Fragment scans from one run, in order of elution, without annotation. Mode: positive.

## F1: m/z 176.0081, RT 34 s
86.0031: 0.480
87.9906: 0.078
95.0075: 1.000
95.9980: 0.098
99.9888: 0.041
100.0937: 0.041
102.9548: 0.047
104.0118: 0.554
105.0164: 0.034
106.9992: 0.042
114.9324: 0.042
116.0060: 0.202
116.9991: 0.055
118.9469: 0.032
125.0082: 0.123
136.9979: 0.027
146.0007: 0.030

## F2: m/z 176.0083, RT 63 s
70.9785: 0.036
71.8819: 0.064
77.0448: 0.080
77.9886: 0.159
79.0222: 0.029
86.0021: 0.449
86.9723: 0.039
86.9954: 0.053
95.0097: 1.000
95.9958: 0.150
97.9973: 0.069
98.0361: 0.038
102.9508: 0.047
104.0153: 0.666
107.0000: 0.053
116.0067: 0.342
116.9948: 0.077
118.9447: 0.034
125.0110: 0.237
137.0017: 0.040
146.0080: 0.214

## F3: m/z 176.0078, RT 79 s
77.9889: 0.069
78.0130: 0.076
78.9865: 0.130
85.9283: 0.079
85.9801: 0.158
86.0016: 0.544
86.9926: 0.083
94.9631: 0.108
95.0095: 1.000
95.9964: 0.094
96.9984: 0.093
97.9962: 0.082
98.9841: 0.062
103.9902: 0.149
104.0136: 0.974
106.9997: 0.300
107.9902: 0.076
116.0050: 0.523
125.0083: 0.071
129.0040: 0.079
138.9984: 0.073
146.0059: 0.298
147.0039: 0.090
152.9879: 0.063
155.9392: 0.066

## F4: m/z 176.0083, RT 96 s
76.9987: 0.145
86.0030: 0.392
86.9924: 0.171
87.9281: 0.028
94.9802: 0.047
95.0091: 1.000
95.9829: 0.038
96.0000: 0.123
97.9943: 0.048
99.9913: 0.045
104.0155: 0.280
107.0013: 0.056
108.9985: 0.056
116.0062: 0.325
120.9631: 0.040
125.0130: 0.107
134.9766: 0.040
146.0078: 0.221
170.9942: 0.042

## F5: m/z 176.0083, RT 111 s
73.9818: 0.022
76.9979: 0.146
79.0208: 0.022
86.0028: 0.100
86.9906: 0.088
89.9994: 0.024
95.0096: 1.000
97.9803: 0.034
104.0151: 0.394
107.0005: 0.020
108.0083: 0.023
116.0071: 0.193
117.0096: 0.035
118.9914: 0.027
125.0113: 0.058
146.0060: 0.065

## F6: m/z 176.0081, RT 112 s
70.9749: 0.023
74.9820: 0.027
77.9859: 0.054
86.0035: 0.486
87.9290: 0.028
87.9954: 0.026
88.0569: 0.027
95.0089: 1.000
95.9990: 0.163
103.9928: 0.026
104.0131: 0.246
106.9771: 0.028
107.0027: 0.052
109.9871: 0.026
115.0192: 0.025
116.0050: 0.137
116.9939: 0.055
118.9490: 0.020
118.9882: 0.021
120.0014: 0.029
126.0094: 0.026
137.0031: 0.075
146.0100: 0.022

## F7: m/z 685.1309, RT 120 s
85.0270: 0.080
87.0804: 0.088
88.0497: 0.092
99.0395: 0.086
105.0633: 0.090
127.0407: 0.214
145.0495: 0.160
158.9971: 0.079
237.0381: 0.079
303.0486: 0.707
304.0560: 0.300
341.0048: 0.267
342.0023: 0.088
359.0086: 0.216
377.0202: 0.859
378.0238: 0.224
395.0339: 1.000
396.0353: 0.343
419.0338: 0.124
455.0362: 0.094
465.1059: 0.216
466.1208: 0.139
484.0852: 0.131
503.0522: 0.133
504.0437: 0.106
521.0637: 0.421
540.0715: 0.073
565.1052: 0.629
565.6052: 0.222
566.1078: 0.170
646.1365: 0.580
646.6406: 0.411
647.1349: 0.184
661.0479: 0.214
665.1053: 0.266
666.1046: 0.078

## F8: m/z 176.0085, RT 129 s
76.9967: 0.082
77.9879: 0.024
81.9951: 0.027
86.0050: 0.241
86.9907: 0.088
87.9941: 0.068
94.8824: 0.027
95.0096: 1.000
95.9980: 0.097
100.9802: 0.028
104.0128: 0.193
107.0007: 0.030
108.9935: 0.052
109.9881: 0.026
116.0062: 0.244
125.0090: 0.023
146.0124: 0.112

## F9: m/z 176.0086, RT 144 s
76.9962: 0.093
77.9867: 0.027
79.0206: 0.029
86.0027: 0.379
86.9936: 0.182
88.0023: 0.041
95.0090: 1.000
95.0970: 0.042
95.1193: 0.029
96.0030: 0.047
96.0479: 0.044
100.0167: 0.024
104.0141: 0.397
107.1128: 0.033
109.9858: 0.026
116.0058: 0.397
118.9889: 0.031
129.0112: 0.033
146.0078: 0.049

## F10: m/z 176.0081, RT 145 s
74.9678: 0.040
76.9999: 0.046
78.0157: 0.031
81.9955: 0.025
86.0027: 0.691
86.9934: 0.172
87.9914: 0.023
90.0020: 0.045
91.9938: 0.036
95.0090: 1.000
95.0505: 0.033
96.0054: 0.106
104.0145: 0.658
105.0117: 0.054
107.0004: 0.036
109.9877: 0.029
116.0062: 0.366
117.9979: 0.060
124.9189: 0.033
125.0109: 0.135
136.9561: 0.025
146.0053: 0.108

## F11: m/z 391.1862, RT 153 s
81.0284: 0.094
84.9595: 0.050
117.0533: 0.079
129.1377: 0.087
170.0860: 0.075
171.0883: 0.037
171.1073: 0.052
173.1313: 0.046
186.0804: 0.049
186.1124: 0.441
192.9589: 0.037
196.1027: 0.067
199.1537: 0.057
212.0959: 0.059
213.0991: 0.280
226.1067: 0.041
226.9384: 0.061
241.0882: 0.080
241.1345: 0.073
242.1055: 0.792
243.1086: 0.149
257.1309: 1.000
258.1044: 0.092
258.1331: 0.120
264.1305: 0.040
287.0879: 0.058
289.0450: 0.040
299.1376: 0.045
324.1331: 0.037
332.9295: 0.043
337.1544: 0.116
348.1585: 0.072
357.0787: 0.039
373.1761: 0.233
374.1712: 0.043
391.1904: 0.711

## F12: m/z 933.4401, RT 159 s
84.0803: 0.173
86.0957: 0.031
100.0404: 0.092
100.0776: 0.072
102.0902: 0.153
112.1131: 0.029
136.0752: 0.023
138.0894: 0.040
154.0858: 0.056
155.0934: 0.068
156.1021: 0.078
165.1026: 0.078
166.0869: 0.060
168.1020: 0.087
183.1142: 0.316
184.0991: 0.143
200.1160: 0.548
201.1235: 0.452
202.1126: 0.039
245.0459: 0.025
265.1219: 0.042
283.1337: 0.113
284.1350: 0.050
290.0749: 0.058
300.1288: 0.024
400.2317: 0.145
401.2383: 0.295
483.2481: 0.026
533.1489: 0.023
533.2186: 0.200
534.2101: 0.046
600.3513: 1.000
601.3588: 0.281
602.3542: 0.049
733.3328: 0.031
933.4480: 0.573

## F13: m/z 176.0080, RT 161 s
74.9113: 0.030
76.9987: 0.039
77.9924: 0.054
85.9678: 0.058
86.0014: 0.279
86.9784: 0.052
95.0096: 1.000
96.0007: 0.110
97.0067: 0.033
97.9960: 0.051
102.9527: 0.037
103.0577: 0.051
103.9945: 0.043
104.0137: 0.290
106.9999: 0.142
116.0049: 0.296
116.1217: 0.052
118.9499: 0.034
120.9620: 0.042
125.0133: 0.052
134.9816: 0.043
136.9967: 0.059
146.0074: 0.180

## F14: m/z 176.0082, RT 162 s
76.9990: 0.130
77.9877: 0.035
86.0046: 0.327
86.9885: 0.081
89.9990: 0.032
95.0092: 1.000
95.0855: 0.026
97.0027: 0.089
104.0140: 0.391
104.1297: 0.023
105.0079: 0.033
107.0016: 0.100
108.8535: 0.028
114.8779: 0.035
116.0050: 0.429
117.0008: 0.108
118.9332: 0.023
118.9477: 0.047
118.9930: 0.060
119.9201: 0.040
125.0120: 0.081
137.0028: 0.115
146.0110: 0.068

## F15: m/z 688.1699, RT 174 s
79.9822: 0.085
93.0711: 0.081
139.0870: 0.096
173.0009: 0.060
188.1217: 0.095
203.0394: 0.077
219.0186: 0.077
269.0113: 0.069
277.0431: 0.060
309.0675: 0.081
318.0350: 0.071
319.1504: 0.057
321.0549: 0.059
325.0643: 0.084
353.1108: 0.071
354.1099: 0.071
354.7938: 0.162
355.0779: 1.000
355.1507: 0.102
356.0746: 0.256
357.0474: 0.068
357.0810: 0.057
385.0811: 0.072
387.1698: 0.066
427.0841: 0.057
441.2163: 0.058
465.1408: 0.059
507.5671: 0.084
530.2816: 0.084
545.0508: 0.072
550.5366: 0.137
557.1218: 0.066
584.0170: 0.054
585.2249: 0.087
609.1565: 0.057
655.2170: 0.066

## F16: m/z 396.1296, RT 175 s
84.9597: 0.084
99.0465: 0.076
101.0239: 0.077
121.0249: 0.170
147.0435: 0.258
159.0426: 0.107
161.0579: 0.108
173.0609: 0.083
175.0402: 0.564
178.0441: 0.071
189.0159: 0.101
199.0385: 0.140
203.0329: 1.000
204.0398: 0.079
205.0497: 0.101
207.0295: 0.128
213.0569: 0.102
217.0523: 0.158
225.0560: 0.075
227.0295: 0.313
229.0421: 0.126
231.0282: 0.718
232.0319: 0.087
241.0452: 0.087
245.0434: 0.765
247.0602: 0.100
255.0253: 0.080
259.0563: 0.102
269.0429: 0.290
273.0393: 0.241
287.0553: 0.235
288.0496: 0.068
297.0372: 0.123
315.0511: 0.196
329.0659: 0.368
347.0773: 0.308

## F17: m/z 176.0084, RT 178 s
76.9970: 0.135
77.9892: 0.132
79.9845: 0.048
86.0034: 0.348
86.9926: 0.277
95.0091: 1.000
95.9996: 0.108
97.0051: 0.054
102.9528: 0.071
104.0145: 0.708
105.8614: 0.027
106.9960: 0.087
109.9868: 0.141
116.0056: 0.266
117.9955: 0.020
118.9897: 0.045
121.0367: 0.028
146.0095: 0.277
147.0023: 0.058

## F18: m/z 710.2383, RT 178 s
213.0534: 0.194
214.0549: 0.020
237.0581: 0.037
241.0488: 0.344
242.0524: 0.075
255.0649: 0.371
256.0679: 0.082
273.0802: 0.031
283.0602: 0.227
284.0651: 0.024
315.0881: 0.903
316.0874: 0.106
347.1144: 1.000
348.1185: 0.152

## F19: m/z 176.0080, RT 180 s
76.0160: 0.027
76.9971: 0.213
77.9876: 0.041
78.0136: 0.052
79.0225: 0.048
80.0210: 0.025
86.0044: 0.660
86.0312: 0.050
86.9942: 0.042
95.0090: 1.000
95.1156: 0.044
96.0013: 0.200
97.0089: 0.057
97.1126: 0.035
100.9264: 0.065
102.9462: 0.023
103.9924: 0.051
104.0134: 0.465
105.0104: 0.056
107.0008: 0.061
108.0192: 0.045
108.9940: 0.040
116.0055: 0.431
116.9923: 0.062
125.0141: 0.097
125.9205: 0.021
126.1682: 0.033
136.9595: 0.039
138.9978: 0.048
144.0652: 0.030
146.0080: 0.221

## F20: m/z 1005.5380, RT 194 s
71.0495: 0.251
79.0212: 0.794
83.0445: 0.103
85.0281: 0.370
103.0381: 0.083
107.0871: 0.135
109.1031: 0.192
123.1182: 0.082
129.0532: 1.000
131.0862: 0.102
135.1151: 0.162
141.0172: 0.728
142.0233: 0.139
147.0667: 0.414
147.1170: 0.113
159.0271: 0.133
163.0662: 0.213
177.1641: 0.120
203.1798: 0.221
205.1985: 0.166
215.1776: 0.099
217.1913: 0.142
234.1897: 0.094
255.0852: 0.104
273.0978: 0.162
275.2366: 0.142
287.0808: 0.090
309.1119: 0.104
321.0838: 0.258
323.0954: 0.165
339.0961: 0.247
340.1059: 0.087
407.3679: 0.579
425.3826: 0.510
426.3805: 0.112
485.1609: 0.137

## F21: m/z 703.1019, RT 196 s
295.0619: 0.033
323.0559: 0.089
324.0599: 0.033
341.0702: 0.089
342.0695: 0.022
363.0497: 1.000
364.0540: 0.162
381.0598: 0.309
382.0652: 0.048

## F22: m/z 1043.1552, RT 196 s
363.0503: 1.000
364.0543: 0.192
365.0563: 0.023
381.0593: 0.323
382.0605: 0.043
703.1085: 0.041
721.1093: 0.048
722.1080: 0.023

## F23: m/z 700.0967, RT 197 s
210.0660: 0.024
246.0857: 0.034
250.0668: 0.038
261.0992: 0.050
266.0561: 0.026
267.0673: 0.110
281.0383: 0.028
294.0546: 0.053
295.0625: 0.681
296.0692: 0.104
297.0672: 0.052
323.0573: 1.000
324.0592: 0.288
324.9828: 0.027
325.0650: 0.033
334.0412: 0.038
341.0682: 0.844
342.0684: 0.155
344.0209: 0.049
357.0303: 0.035
363.0517: 0.067
367.2553: 0.025
373.0239: 0.025
379.0212: 0.039
381.0402: 0.037
389.0150: 0.047
397.0247: 0.036
401.0146: 0.050
415.0017: 0.097
415.0366: 0.324
416.0397: 0.064
430.1857: 0.025
431.1330: 0.042
433.0481: 0.849
434.0502: 0.175
435.0506: 0.062

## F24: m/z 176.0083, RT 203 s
76.9976: 0.087
77.9854: 0.123
86.0048: 0.252
86.9927: 0.066
91.9751: 0.043
95.0090: 1.000
95.0693: 0.072
96.0067: 0.137
102.9512: 0.064
104.0150: 0.576
104.0837: 0.051
106.9992: 0.051
107.0650: 0.036
116.0044: 0.331
116.9976: 0.048
117.9974: 0.066
125.0106: 0.260
137.9981: 0.076
146.0072: 0.232

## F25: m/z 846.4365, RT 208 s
83.0467: 0.034
85.0301: 0.048
107.0872: 0.085
108.0876: 0.026
109.1006: 0.024
119.0591: 0.033
119.0847: 1.000
129.0542: 0.042
135.0821: 0.526
136.0799: 0.060
137.0923: 0.025
160.1253: 0.049
173.0972: 0.037
240.1280: 0.037
257.1575: 0.028
263.1334: 0.024
270.0928: 0.023
281.1384: 0.232
282.1502: 0.024
342.1101: 0.031
357.0192: 0.020
414.1055: 0.028
415.2149: 0.458
416.2090: 0.040
417.2155: 0.032
426.3130: 0.021
437.1924: 0.021
438.1960: 0.026
511.1208: 0.023
540.1689: 0.031
609.4334: 0.022
749.4653: 0.023

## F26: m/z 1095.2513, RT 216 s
79.0214: 0.205
187.0756: 0.078
213.0541: 0.244
214.0575: 0.094
215.0687: 0.059
227.0707: 0.251
229.0503: 0.167
231.0107: 0.095
237.0525: 0.202
241.0502: 0.792
242.0547: 0.107
245.0251: 0.118
247.0126: 0.055
247.0405: 0.100
255.0665: 0.416
256.0695: 0.072
257.0297: 0.105
259.0641: 0.160
273.0752: 0.082
275.0392: 1.000
276.0441: 0.102
283.0612: 0.303
287.0920: 0.064
289.0716: 0.101
297.0770: 0.102
301.0713: 0.260
303.0338: 0.055
305.0476: 0.134
315.0898: 0.740
316.0897: 0.125
333.0981: 0.382
334.1012: 0.101
349.0769: 0.785
350.0815: 0.115
623.1300: 0.093
685.1635: 0.119

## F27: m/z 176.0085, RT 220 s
69.9703: 0.067
73.9785: 0.049
76.9987: 0.210
77.9903: 0.069
79.0191: 0.044
85.9817: 0.084
86.0043: 0.934
86.9712: 0.042
86.9904: 0.305
95.0092: 1.000
95.9966: 0.119
101.9262: 0.035
104.0142: 0.640
106.9998: 0.083
109.9872: 0.049
116.0056: 0.536
119.9216: 0.068
125.0108: 0.145
130.8644: 0.039
146.0064: 0.261

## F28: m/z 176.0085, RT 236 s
86.0049: 0.341
95.0101: 1.000
96.0086: 0.250
97.9948: 0.103
104.0144: 0.711
106.9997: 0.112
114.0476: 0.095
116.0068: 0.453
125.0061: 0.082
145.0245: 0.042
146.0123: 0.076

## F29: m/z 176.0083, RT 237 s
76.9682: 0.110
76.9982: 0.100
79.0225: 0.149
86.0033: 0.652
87.9289: 0.076
95.0089: 1.000
96.0016: 0.179
99.0464: 0.043
102.9497: 0.044
103.9929: 0.113
104.0134: 0.110
104.0874: 0.095
115.9905: 0.152
116.0071: 0.487
125.0098: 0.195
146.0107: 0.108

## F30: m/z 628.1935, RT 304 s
73.0467: 0.279
91.0577: 0.216
109.0684: 0.077
149.0454: 0.083
158.0248: 0.049
167.0528: 0.184
207.0320: 0.182
221.0840: 0.048
223.0636: 0.451
224.0597: 0.095
225.0410: 0.843
226.0408: 0.115
227.0192: 0.168
265.0092: 0.062
266.9987: 0.119
268.0089: 0.045
268.9764: 0.061
281.0521: 0.129
283.0287: 0.172
285.0087: 0.717
286.0099: 0.119
287.0013: 0.099
297.0904: 0.089
299.0635: 0.710
300.0617: 0.384
341.0190: 0.043
355.0685: 1.000
356.0685: 0.162
357.0765: 0.108
359.0310: 0.104
360.0391: 0.095
371.1039: 0.567
373.0890: 0.069
429.0847: 0.188
445.1246: 0.192
446.1216: 0.076

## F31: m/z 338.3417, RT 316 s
72.0837: 0.196
79.0563: 0.146
81.0706: 0.172
83.0877: 0.155
85.1041: 0.188
86.0587: 0.120
91.0498: 0.189
93.0697: 0.423
95.0864: 0.172
97.0994: 0.218
100.0780: 0.325
105.0430: 0.133
108.0910: 0.118
109.1017: 0.195
125.1010: 0.203
128.0870: 0.119
128.1035: 0.122
135.1189: 0.305
149.1277: 0.226
153.1239: 0.195
155.0231: 0.181
156.1377: 0.262
156.9512: 0.127
165.1672: 0.105
170.1577: 0.247
184.1676: 0.123
191.1773: 0.338
198.1980: 0.136
226.2174: 0.176
240.2399: 0.112
283.2918: 0.105
293.9157: 0.164
303.3033: 0.549
321.3142: 0.414
322.3178: 0.175
338.3464: 1.000

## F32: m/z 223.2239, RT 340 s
80.0579: 0.079
81.0682: 0.085
91.0549: 0.185
94.0737: 0.285
95.0840: 0.093
96.0910: 0.119
105.0403: 0.178
107.0869: 0.190
108.0858: 0.101
109.0246: 0.057
119.0828: 0.219
121.1002: 0.056
135.1156: 0.178
136.1212: 0.090
149.1303: 0.287
150.1343: 1.000
206.1737: 0.066
206.1947: 0.091

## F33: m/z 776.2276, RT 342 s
73.0479: 0.297
91.0571: 0.295
109.0701: 0.068
149.0457: 0.161
167.0573: 0.300
207.0314: 0.091
223.0637: 0.429
225.0425: 0.740
226.0424: 0.144
240.0993: 0.061
266.9951: 0.109
268.0044: 0.081
281.0545: 0.189
283.0401: 0.086
284.0280: 0.099
285.0118: 0.751
286.0026: 0.123
297.0849: 0.176
299.0646: 0.966
300.0610: 0.236
301.0672: 0.086
303.0145: 0.069
341.0172: 0.113
342.0224: 0.084
355.0719: 1.000
356.0711: 0.121
357.0656: 0.099
359.0266: 0.454
360.0237: 0.125
371.1053: 0.801
372.0986: 0.219
373.0790: 0.069
429.0910: 0.342
445.1216: 0.354
446.1264: 0.082
503.1046: 0.078

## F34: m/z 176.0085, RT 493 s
72.9924: 0.036
77.9879: 0.053
85.9873: 0.050
86.0026: 0.203
86.9927: 0.083
88.0010: 0.022
95.0090: 1.000
95.0830: 0.037
95.9986: 0.030
96.9967: 0.030
103.9861: 0.028
104.0141: 0.243
107.0003: 0.044
107.9891: 0.024
116.0045: 0.181
116.9982: 0.047
125.0109: 0.113
146.0072: 0.106

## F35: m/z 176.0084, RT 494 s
76.9998: 0.149
77.9878: 0.075
86.0023: 0.154
86.9915: 0.090
87.9875: 0.030
95.0096: 1.000
95.9984: 0.136
102.9507: 0.021
104.0151: 0.478
107.0013: 0.046
108.0157: 0.035
109.9855: 0.066
116.0073: 0.164
120.9629: 0.025
121.0131: 0.022
125.0071: 0.059
134.9400: 0.023
137.0064: 0.063
139.0003: 0.024
146.0064: 0.093
160.0235: 0.020

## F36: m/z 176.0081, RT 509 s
76.9977: 0.327
85.9780: 0.077
86.0039: 0.833
86.9944: 0.136
87.9990: 0.162
95.0097: 1.000
95.9999: 0.266
97.0020: 0.081
97.9729: 0.066
97.9942: 0.048
104.0145: 0.556
106.9990: 0.164
109.0002: 0.102
109.9880: 0.071
116.0042: 0.270
125.0102: 0.234
127.0045: 0.045
129.0054: 0.052
137.0007: 0.058
138.1452: 0.073
146.0090: 0.213

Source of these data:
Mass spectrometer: Maxis II HD Bruker q-TOF
Preparation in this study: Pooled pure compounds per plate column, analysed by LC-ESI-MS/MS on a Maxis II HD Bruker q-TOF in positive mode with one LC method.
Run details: run type: standard; material: 3-propan-2-yl-2,3,6,7,8,8a-hexahydropyrrolo[1,2-a]pyrazine-1,4-dione
Study: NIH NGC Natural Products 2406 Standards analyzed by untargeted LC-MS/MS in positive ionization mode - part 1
